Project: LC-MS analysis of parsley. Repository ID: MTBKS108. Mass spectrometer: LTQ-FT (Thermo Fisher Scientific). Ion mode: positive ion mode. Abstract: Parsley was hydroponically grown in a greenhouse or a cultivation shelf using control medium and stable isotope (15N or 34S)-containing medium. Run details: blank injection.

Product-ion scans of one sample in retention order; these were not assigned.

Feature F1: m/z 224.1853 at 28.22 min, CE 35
mass	int
207.1009	1.000
182.8309	0.655
208.0094	0.170
206.1836	0.079
177.9686	0.059
164.8414	0.051
200.9118	0.041
153.8760	0.029
203.9786	0.024

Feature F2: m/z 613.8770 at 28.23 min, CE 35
mass	int
515.9924	1.000
597.5696	0.341
498.8846	0.297
267.1097	0.284
572.2426	0.284
535.0107	0.282
518.3376	0.266
357.2758	0.227
539.6199	0.227

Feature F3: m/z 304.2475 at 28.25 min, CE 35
mass	int
286.7873	1.000
286.0757	0.484
262.8192	0.295
199.0312	0.112
280.7623	0.094
274.1245	0.071
236.8398	0.053
111.1465	0.041
263.7798	0.034
226.1913	0.030
261.0873	0.029
287.8017	0.028
141.1027	0.026
241.2286	0.024
289.0849	0.023
260.2104	0.021
269.2030	0.021

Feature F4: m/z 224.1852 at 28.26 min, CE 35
mass	int
206.9791	1.000
182.7771	0.677
208.1461	0.118
178.0595	0.061
200.8301	0.052
203.9445	0.023

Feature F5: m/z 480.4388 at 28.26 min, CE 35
mass	int
461.8653	1.000
435.2350	0.755
468.2740	0.494
390.3491	0.423
453.0782	0.366
438.7111	0.350
217.2015	0.302
463.0988	0.254
309.1697	0.182
471.4859	0.164
426.8125	0.152
392.2959	0.131
437.8502	0.101

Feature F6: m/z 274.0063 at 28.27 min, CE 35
mass	int
256.2593	1.000
232.9557	0.531
255.1603	0.384
217.1775	0.368
203.2266	0.338
175.0809	0.315
190.7845	0.288
201.1339	0.205
148.8884	0.181
109.1035	0.171
120.9080	0.156
253.0794	0.146
162.9666	0.126
177.0453	0.119
217.8287	0.117
231.2296	0.108
228.1846	0.102
80.9380	0.088

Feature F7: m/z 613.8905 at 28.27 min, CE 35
mass	int
567.9317	1.000
596.0874	0.543
288.2069	0.334
578.1702	0.325
550.9818	0.222
415.8383	0.207
539.3921	0.176

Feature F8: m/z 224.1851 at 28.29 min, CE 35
mass	int
207.0695	1.000
182.9361	0.528
208.0810	0.115
200.9088	0.049
178.0150	0.049
206.0541	0.042
164.9787	0.034
181.9742	0.031
209.9216	0.022

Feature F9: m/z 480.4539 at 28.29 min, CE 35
mass	int
462.1395	1.000
453.7437	0.616
438.1101	0.516
420.9902	0.509
435.0023	0.471
439.2903	0.463
381.9662	0.419
433.8954	0.302
390.1802	0.289
391.0159	0.266
458.4182	0.250
444.0050	0.241
323.0129	0.241
145.1299	0.240
445.2331	0.229
463.2095	0.185
422.3379	0.177
416.1633	0.164

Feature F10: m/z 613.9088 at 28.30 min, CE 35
mass	int
577.9521	1.000
604.3119	0.677
557.7163	0.567
460.0208	0.353
533.4754	0.334

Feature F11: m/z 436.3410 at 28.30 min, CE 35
mass	int
392.0519	1.000
390.9927	0.131
419.1407	0.116
396.0616	0.065
410.9744	0.029
148.9942	0.026
401.0317	0.023

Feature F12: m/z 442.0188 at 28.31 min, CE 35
mass	int
367.8906	1.000
400.8756	0.668
426.7988	0.590
424.2607	0.507
433.2236	0.474
386.1279	0.473
411.8871	0.420
283.1064	0.385
354.3857	0.353
424.8922	0.315
415.3646	0.279
397.0912	0.249
417.8824	0.198
301.3566	0.185
395.1866	0.159

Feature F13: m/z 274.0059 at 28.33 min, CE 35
mass	int
256.3004	1.000
201.2442	0.406
163.0545	0.393
217.1640	0.376
176.1351	0.354
157.1087	0.306
189.0422	0.299
149.0056	0.279
250.9824	0.271
217.9893	0.252
172.0519	0.245
212.1794	0.208
264.1973	0.202
135.1201	0.193
231.1153	0.169
81.1079	0.167
108.0379	0.153
237.2911	0.134

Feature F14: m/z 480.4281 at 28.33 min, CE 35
mass	int
462.1064	1.000
437.0834	0.460
276.2685	0.192
339.2314	0.181
445.3008	0.157
389.1299	0.148
443.9507	0.140
439.0387	0.140
440.0144	0.137
400.7081	0.131
392.6842	0.096

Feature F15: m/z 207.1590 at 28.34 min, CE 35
mass	int
151.0995	1.000
133.0554	0.532
145.0210	0.323
88.9822	0.232
189.0704	0.132
163.1179	0.028
100.8969	0.027
107.0721	0.027
118.9738	0.025

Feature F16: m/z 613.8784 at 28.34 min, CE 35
mass	int
596.1328	1.000
584.6371	0.771
576.4318	0.521
557.6031	0.364
283.1114	0.345
527.1592	0.345
305.1620	0.339
499.0345	0.316

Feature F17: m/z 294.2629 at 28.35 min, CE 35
mass	int
248.9920	1.000
252.8885	0.048
276.0385	0.036
277.0452	0.027

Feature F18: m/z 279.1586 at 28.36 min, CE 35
mass	int
204.8354	1.000
149.0443	0.305
261.0062	0.081
237.8210	0.063
167.0092	0.037

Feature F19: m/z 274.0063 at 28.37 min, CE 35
mass	int
256.1749	1.000
149.1274	0.614
232.9128	0.567
161.0444	0.364
203.2020	0.363
134.8435	0.322
202.1017	0.276
217.1983	0.264
257.0248	0.227
175.0358	0.208
147.1579	0.176
210.9889	0.171
200.1138	0.154
177.1212	0.153
137.1740	0.148
185.1337	0.136
82.0868	0.132
168.9281	0.131

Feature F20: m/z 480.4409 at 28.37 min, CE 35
mass	int
434.1430	1.000
461.8137	0.805
433.4610	0.748
436.4795	0.703
462.4698	0.698
284.0456	0.467
166.8360	0.392
444.0152	0.389
465.6784	0.367
437.0946	0.315
464.3358	0.176

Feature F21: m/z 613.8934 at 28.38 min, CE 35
mass	int
355.2696	1.000
596.7344	0.671
356.2851	0.645
341.1382	0.438
303.9762	0.373
296.9065	0.272

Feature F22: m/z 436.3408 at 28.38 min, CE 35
mass	int
392.0169	1.000
391.1253	0.266
418.7135	0.053

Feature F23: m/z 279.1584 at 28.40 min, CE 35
mass	int
204.8568	1.000
149.0025	0.288
237.7958	0.049
261.2258	0.043
166.9756	0.043
233.1269	0.038

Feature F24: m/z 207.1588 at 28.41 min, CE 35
mass	int
151.0764	1.000
133.0468	0.516
145.0790	0.337
89.0229	0.215
189.1401	0.130
165.9676	0.033
179.0891	0.025
101.0018	0.023
118.9883	0.021

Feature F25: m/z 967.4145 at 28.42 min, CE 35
mass	int
937.3870	1.000

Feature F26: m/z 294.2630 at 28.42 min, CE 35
mass	int
249.0708	1.000
252.8795	0.053
231.0782	0.027
173.0938	0.027
275.8853	0.022
253.7610	0.021

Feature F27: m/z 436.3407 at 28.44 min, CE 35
mass	int
390.9815	1.000
148.9824	0.035

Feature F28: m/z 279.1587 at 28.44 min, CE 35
mass	int
204.8825	1.000
148.9010	0.233
261.1505	0.072
166.8714	0.042
238.0118	0.030

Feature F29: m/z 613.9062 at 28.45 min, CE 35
mass	int
595.7737	1.000
555.7218	0.879
355.2877	0.804
556.3691	0.563
549.8593	0.509
566.8718	0.481
568.8636	0.405
224.0470	0.404
270.1270	0.301

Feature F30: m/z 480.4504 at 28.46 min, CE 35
mass	int
469.1230	1.000
461.9285	0.941
463.2814	0.711
422.1298	0.606
434.7549	0.583
444.9686	0.501
464.3799	0.468
439.7110	0.468
397.1811	0.386
421.3286	0.205

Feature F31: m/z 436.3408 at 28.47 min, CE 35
mass	int
391.0577	1.000
148.9830	0.038

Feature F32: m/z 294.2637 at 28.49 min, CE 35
mass	int
249.0784	1.000
252.8708	0.038
230.9790	0.033
275.9767	0.026

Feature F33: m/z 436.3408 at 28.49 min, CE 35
mass	int
391.8694	1.000
418.9723	0.099
395.8788	0.068
373.2435	0.040

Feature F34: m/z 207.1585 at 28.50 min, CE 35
mass	int
151.0457	1.000
133.0519	0.415
145.0346	0.347
88.9879	0.183
189.1126	0.119
161.0223	0.026

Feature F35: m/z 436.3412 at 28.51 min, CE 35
mass	int
391.1377	1.000
148.9509	0.044
259.9655	0.028

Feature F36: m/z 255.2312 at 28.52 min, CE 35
mass	int
237.1111	1.000
130.1127	0.406
219.2020	0.284
163.1043	0.098
135.0624	0.086
214.0173	0.083
122.9927	0.080
96.9881	0.065
199.1376	0.062
155.9233	0.060
166.8016	0.059
237.8101	0.043
171.1439	0.039
161.0325	0.039
196.1245	0.038
136.9753	0.038
177.1336	0.038
185.1110	0.033

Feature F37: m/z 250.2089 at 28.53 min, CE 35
mass	int
208.8670	1.000
174.0198	0.379
226.8824	0.236
233.9289	0.132
231.9719	0.130
204.0347	0.095
116.0731	0.092
173.1545	0.084
180.1395	0.065
232.9255	0.055
117.9965	0.039
186.9736	0.037
136.0706	0.025
172.1081	0.025
115.0341	0.023

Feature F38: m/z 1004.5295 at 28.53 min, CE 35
mass	int
995.3331	1.000
958.3888	0.188

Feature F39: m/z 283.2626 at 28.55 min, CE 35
mass	int
265.1666	1.000
247.2932	0.354
135.0403	0.131
95.0522	0.116
149.1214	0.109
241.0762	0.103
120.9532	0.097
109.0702	0.078
169.0108	0.075
191.1712	0.062
151.0385	0.044
137.1094	0.042
163.1290	0.041
106.9261	0.040
96.9706	0.040
93.0245	0.039
212.9182	0.039
122.9898	0.035

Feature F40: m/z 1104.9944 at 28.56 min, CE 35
mass	int
974.7314	1.000

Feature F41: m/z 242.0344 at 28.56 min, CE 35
mass	int
200.9948	1.000
223.1520	0.762
224.0664	0.713
205.0984	0.297
135.0996	0.234
149.1372	0.227
219.0137	0.158
109.1018	0.133
195.8725	0.126
196.9814	0.116
188.0769	0.085
121.0723	0.083
181.1113	0.081
97.0361	0.079
129.1702	0.079
207.2462	0.075
213.8288	0.075
157.1738	0.065

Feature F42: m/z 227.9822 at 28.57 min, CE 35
mass	int
186.9328	1.000
210.1367	0.145
209.2051	0.104
191.1695	0.043
211.1913	0.039
182.2302	0.032
171.0204	0.026
193.1645	0.023
166.0355	0.022
189.9626	0.022
67.0036	0.022
170.0018	0.021

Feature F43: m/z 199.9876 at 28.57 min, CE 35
mass	int
158.8509	1.000
183.1365	0.200
68.9710	0.044
111.0407	0.042
121.0058	0.036
112.0201	0.030
83.0057	0.026
94.0136	0.024
86.0335	0.023
162.9045	0.022
181.0202	0.021

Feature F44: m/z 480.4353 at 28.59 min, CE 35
mass	int
461.7022	1.000
443.8575	0.958
465.9001	0.610
382.1523	0.557
391.0241	0.531
204.0286	0.447
421.0164	0.385
406.3656	0.335
325.1406	0.334
438.8696	0.306
384.1056	0.208

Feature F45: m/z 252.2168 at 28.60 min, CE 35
mass	int
207.1434	1.000
211.0518	0.458
233.9515	0.354
228.7692	0.154
234.8197	0.120
224.2627	0.078
235.8198	0.046
188.9446	0.043
193.0975	0.034
151.1059	0.030
117.0538	0.026
192.2106	0.022
175.0083	0.021

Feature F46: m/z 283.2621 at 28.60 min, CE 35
mass	int
265.2285	1.000
247.1755	0.451
94.8761	0.218
134.9738	0.154
109.0065	0.102
241.1787	0.089
121.1433	0.086
267.0898	0.070
149.1048	0.053
213.2361	0.051
93.0495	0.050
151.0420	0.049
137.1822	0.046
237.1782	0.043
184.9200	0.041
164.9638	0.041
199.0985	0.040
163.1503	0.037

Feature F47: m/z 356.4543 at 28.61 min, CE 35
mass	int
314.8351	1.000
309.9236	0.554
296.8518	0.312
329.3048	0.306
227.0729	0.302
337.7648	0.298
269.2703	0.239
311.3788	0.233
319.9752	0.159
339.2976	0.142
313.7259	0.136
317.7594	0.125
289.1937	0.116
232.9508	0.106
320.7393	0.106
244.1185	0.105
327.1985	0.088
264.0855	0.088

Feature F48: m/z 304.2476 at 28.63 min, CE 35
mass	int
286.8718	1.000
262.8268	0.506
286.1250	0.482
258.9929	0.125
258.0884	0.101
290.1250	0.087
198.7712	0.068
263.9174	0.057
269.1929	0.032
244.1207	0.026
287.9460	0.024
211.9910	0.023

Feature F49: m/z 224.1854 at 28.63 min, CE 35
mass	int
207.1069	1.000
182.9336	0.590
208.1334	0.174
206.1092	0.058
178.0373	0.038
164.8935	0.035
200.8695	0.031

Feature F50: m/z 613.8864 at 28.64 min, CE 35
mass	int
356.9097	1.000
549.3270	0.506
598.7022	0.437
515.1968	0.427
604.0402	0.427
585.3762	0.389

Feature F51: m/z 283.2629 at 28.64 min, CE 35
mass	int
265.2195	1.000
94.9389	0.212
109.0420	0.153
149.0930	0.151
241.1694	0.106
267.1394	0.098
135.0750	0.096
121.0411	0.090
163.1862	0.069
123.1055	0.060
165.1370	0.059
106.9498	0.054
93.0971	0.051
255.1118	0.047
191.2058	0.044
227.0317	0.043
151.0348	0.042
236.8857	0.041

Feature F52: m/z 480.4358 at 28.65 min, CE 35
mass	int
462.1127	1.000
466.7557	0.543
443.2722	0.529
464.7595	0.327
325.2549	0.318
438.3175	0.256
306.2127	0.177
439.9174	0.176
451.5200	0.166
286.2903	0.137
436.9490	0.115
421.9666	0.115
327.1896	0.094
373.0895	0.073

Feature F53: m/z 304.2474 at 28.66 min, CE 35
mass	int
286.8576	1.000
286.0507	0.403
262.9259	0.376
280.6887	0.075
259.1155	0.075
198.9466	0.072
240.8433	0.065
285.0205	0.061
111.1230	0.048
261.2219	0.031
276.2455	0.030
274.1331	0.029
248.9659	0.028
194.0456	0.025
206.0919	0.021

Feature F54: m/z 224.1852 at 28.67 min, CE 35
mass	int
207.0445	1.000
182.9317	0.663
208.1249	0.134
178.0382	0.044
200.9393	0.020

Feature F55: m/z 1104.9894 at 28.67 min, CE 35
mass	int
1089.2130	1.000
1082.0006	0.503

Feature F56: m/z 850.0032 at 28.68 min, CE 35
mass	int
814.7363	1.000

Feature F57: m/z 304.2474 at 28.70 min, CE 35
mass	int
286.9113	1.000
286.1895	0.571
262.7761	0.516
199.1475	0.196
259.2102	0.073
268.8951	0.072
264.0310	0.053
227.0287	0.048
240.7435	0.046
166.1385	0.036
268.1125	0.033
282.2731	0.028
289.3056	0.025
218.7865	0.022

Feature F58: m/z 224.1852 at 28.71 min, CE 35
mass	int
207.1101	1.000
182.8638	0.800
208.1114	0.137
206.1760	0.063
178.1043	0.042
200.8181	0.041
203.9041	0.026
209.9414	0.023

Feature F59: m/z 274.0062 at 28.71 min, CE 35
mass	int
256.3166	1.000
162.9480	0.912
135.1810	0.903
258.3036	0.592
203.2452	0.479
228.9977	0.466
150.1372	0.438
215.0106	0.423
245.7226	0.399
251.1014	0.399
218.1494	0.337
233.0200	0.331
242.7407	0.291
175.2087	0.222
161.2096	0.222
212.9742	0.212
189.1557	0.208
210.9163	0.155

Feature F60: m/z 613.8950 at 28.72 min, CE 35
mass	int
596.7386	1.000
379.1349	0.542
357.2140	0.454
485.9214	0.450
356.1884	0.411
349.0729	0.345
358.2870	0.292
392.1990	0.258

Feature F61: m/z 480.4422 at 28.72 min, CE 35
mass	int
435.1842	1.000
408.3883	0.525
438.9720	0.467
407.0091	0.355
456.8362	0.334
461.7452	0.296
410.8548	0.271
390.8338	0.270
366.8154	0.236
456.1877	0.228

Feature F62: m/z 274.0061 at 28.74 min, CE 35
mass	int
256.1346	1.000
232.8739	0.533
218.0847	0.167
177.1135	0.165
217.1345	0.146
175.1310	0.137
149.0729	0.130
163.0715	0.129
196.1507	0.104
143.8994	0.093
137.0245	0.092
196.7662	0.089
161.1006	0.086
145.1514	0.083
118.9337	0.080
189.0616	0.079
213.0525	0.079
256.9364	0.078

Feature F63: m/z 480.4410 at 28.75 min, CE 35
mass	int
388.3971	1.000
462.1108	0.473
452.7732	0.390
355.9425	0.377
336.8589	0.377
400.9225	0.357
407.1850	0.335
465.8712	0.274
305.7475	0.267
478.1333	0.215
407.9535	0.185
426.6764	0.151
267.2584	0.125
452.0733	0.102
463.3425	0.100

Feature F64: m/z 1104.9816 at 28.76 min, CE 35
mass	int
870.8817	1.000

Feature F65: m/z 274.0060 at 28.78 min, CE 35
mass	int
255.7561	1.000
232.8977	0.888
231.2538	0.484
229.9364	0.465
217.1922	0.443
150.0023	0.232
189.2429	0.220
218.1214	0.195
149.1658	0.182
121.1393	0.176
162.8794	0.167
198.9729	0.146
228.2323	0.133
238.2633	0.126
244.9406	0.117
176.9235	0.111
171.1685	0.102
160.9253	0.098

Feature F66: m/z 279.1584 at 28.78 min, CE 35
mass	int
204.8070	1.000
148.9570	0.314
237.7601	0.099
261.0797	0.076
167.0237	0.048
221.2428	0.024
243.2458	0.023
232.9764	0.022

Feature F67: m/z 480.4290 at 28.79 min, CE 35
mass	int
462.9495	1.000
452.3112	0.570
438.4739	0.554
408.4251	0.250
442.0927	0.170
383.7996	0.139
434.0229	0.129
382.2006	0.119
421.2391	0.105
461.4140	0.099
343.0078	0.069

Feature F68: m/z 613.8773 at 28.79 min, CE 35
mass	int
595.9041	1.000
577.6403	0.605
358.1871	0.578
567.8760	0.562
576.0637	0.473
523.3860	0.363
583.4998	0.212

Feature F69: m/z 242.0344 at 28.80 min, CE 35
mass	int
200.8132	1.000
224.0556	0.263
223.2372	0.244
205.1784	0.134
225.0582	0.121
149.0571	0.109
121.0042	0.090
135.0833	0.078
126.9851	0.075
123.1050	0.074
95.0506	0.065
171.1045	0.060
196.0757	0.058
178.9306	0.052
211.1492	0.046
115.0505	0.046
81.0381	0.043
170.1010	0.043

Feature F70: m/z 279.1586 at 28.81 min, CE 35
mass	int
149.0624	1.000
261.1219	0.316
166.9706	0.167
243.0768	0.082
232.9019	0.059
238.1932	0.055
221.2497	0.053
190.9757	0.048
223.1250	0.042
234.8632	0.039
218.9971	0.034
201.0191	0.028
135.1240	0.027
125.0631	0.024
95.0045	0.021
262.9016	0.020

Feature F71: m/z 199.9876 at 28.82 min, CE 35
mass	int
158.9805	1.000
183.0893	0.104
181.9997	0.039
111.1006	0.029
98.0373	0.027

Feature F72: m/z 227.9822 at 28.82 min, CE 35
mass	int
186.9425	1.000
210.0496	0.092
209.1096	0.075
211.0366	0.034
108.9540	0.025

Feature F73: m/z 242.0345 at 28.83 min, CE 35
mass	int
200.9976	1.000
223.1173	0.635
224.0065	0.442
109.0743	0.153
225.0763	0.151
135.0461	0.099
122.9560	0.088
135.8869	0.080
195.8868	0.077
153.0234	0.073
195.1042	0.071
137.0534	0.057
214.0123	0.055
198.0532	0.055
149.1165	0.055
96.9749	0.052
141.0358	0.050
184.0641	0.049

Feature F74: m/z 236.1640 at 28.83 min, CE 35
mass	int
166.1035	1.000
150.9941	0.087
221.0962	0.037
